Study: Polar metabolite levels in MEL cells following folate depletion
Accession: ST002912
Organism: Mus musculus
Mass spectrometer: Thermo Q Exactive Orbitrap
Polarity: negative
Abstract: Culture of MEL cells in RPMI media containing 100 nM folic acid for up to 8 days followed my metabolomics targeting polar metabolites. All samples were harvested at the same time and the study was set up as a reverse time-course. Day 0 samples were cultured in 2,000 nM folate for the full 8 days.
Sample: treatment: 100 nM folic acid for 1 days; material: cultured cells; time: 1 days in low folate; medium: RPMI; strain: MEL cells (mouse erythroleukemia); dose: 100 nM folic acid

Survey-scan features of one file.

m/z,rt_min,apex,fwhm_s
767.494,1.59,8.3e4,6
880.519,1.59,7.3e4,9
91.061,1.59,6.9e4,7
903.566,1.59,6.6e4,6
847.551,1.59,6.6e4,7
833.524,1.62,5.2e5,13
782.505,1.62,4.8e5,11
909.556,1.62,4.5e5,11
449.250,1.62,4.5e5,10
758.505,1.62,4.4e5,13
945.363,1.62,4.3e5,9
462.258,1.62,4.2e5,9
859.541,1.62,4.1e5,13
786.537,1.62,4.0e5,14
881.527,1.62,3.9e5,10
784.520,1.62,3.9e5,13
857.526,1.62,3.6e5,11
911.571,1.62,3.2e5,14
907.541,1.62,2.3e5,10
379.754,1.62,1.9e5,11
797.540,1.62,1.7e5,10
448.243,1.62,1.6e5,13
392.762,1.62,1.5e5,10
461.250,1.62,1.5e5,9
378.747,1.62,1.3e5,11
780.490,1.62,1.1e5,11
232.925,1.62,1.1e5,7
473.284,1.62,8.5e4,7
132.930,1.62,8.4e4,19
365.241,1.62,8.4e4,6
804.489,1.62,7.9e4,6
83.061,1.62,7.0e4,7
756.490,1.62,6.8e4,9
83.059,1.62,5.1e4,7
732.487,1.64,4.7e5,14
421.228,1.64,2.1e5,13
892.578,1.64,2.0e5,14
393.375,1.64,1.5e5,11
645.454,1.64,1.3e5,16
363.328,1.64,1.0e5,9
334.226,1.64,1.0e5,11
508.475,1.64,9.8e4,11
321.212,1.64,8.5e4,24
315.076,1.64,8.0e4,11
738.513,1.67,5.1e5,13
536.506,1.67,4.1e5,14
273.128,1.67,3.9e5,10
868.578,1.67,3.6e5,13
367.360,1.67,3.3e5,13
339.328,1.67,3.1e5,10
816.546,1.67,2.9e5,14
736.498,1.67,2.5e5,13
866.562,1.67,2.5e5,11
381.233,1.67,2.2e5,10
722.518,1.67,2.1e5,16
840.547,1.67,1.9e5,11
534.490,1.67,1.8e5,11
894.593,1.67,1.8e5,13
870.594,1.67,1.7e5,13
832.576,1.67,1.7e5,14
337.312,1.67,1.7e5,11
337.206,1.67,1.6e5,13
714.513,1.67,1.6e5,17
671.470,1.67,1.5e5,13
425.259,1.67,1.3e5,11
351.221,1.67,1.0e5,26
314.079,1.67,9.9e4,14
828.582,1.67,9.8e4,24
395.249,1.67,9.3e4,9
555.276,1.67,9.2e4,11
353.344,1.67,8.5e4,9
802.568,1.67,8.0e4,26
445.371,1.67,6.9e4,6
91.177,1.67,5.9e4,9
813.554,1.67,5.5e4,7
735.487,1.67,5.1e4,9
844.579,1.69,5.4e5,14
806.598,1.69,5.3e5,27
778.567,1.69,4.8e5,14
804.582,1.69,3.7e5,16
842.563,1.69,3.1e5,14
309.281,1.69,3.0e5,10
353.202,1.69,2.7e5,13
644.603,1.69,2.5e5,16
806.561,1.69,2.5e5,16
397.228,1.69,2.3e5,14
307.196,1.69,2.1e5,13
832.612,1.69,1.9e5,19
778.531,1.69,1.4e5,14
804.546,1.69,1.4e5,16
830.597,1.69,1.3e5,14
688.498,1.69,1.2e5,16
742.544,1.69,1.2e5,19
750.544,1.69,1.1e5,10
716.529,1.69,1.1e5,19
297.048,1.69,1.0e5,16
724.534,1.69,1.0e5,29
763.568,1.69,1.0e5,26
259.112,1.69,9.6e4,7
323.191,1.69,8.4e4,10
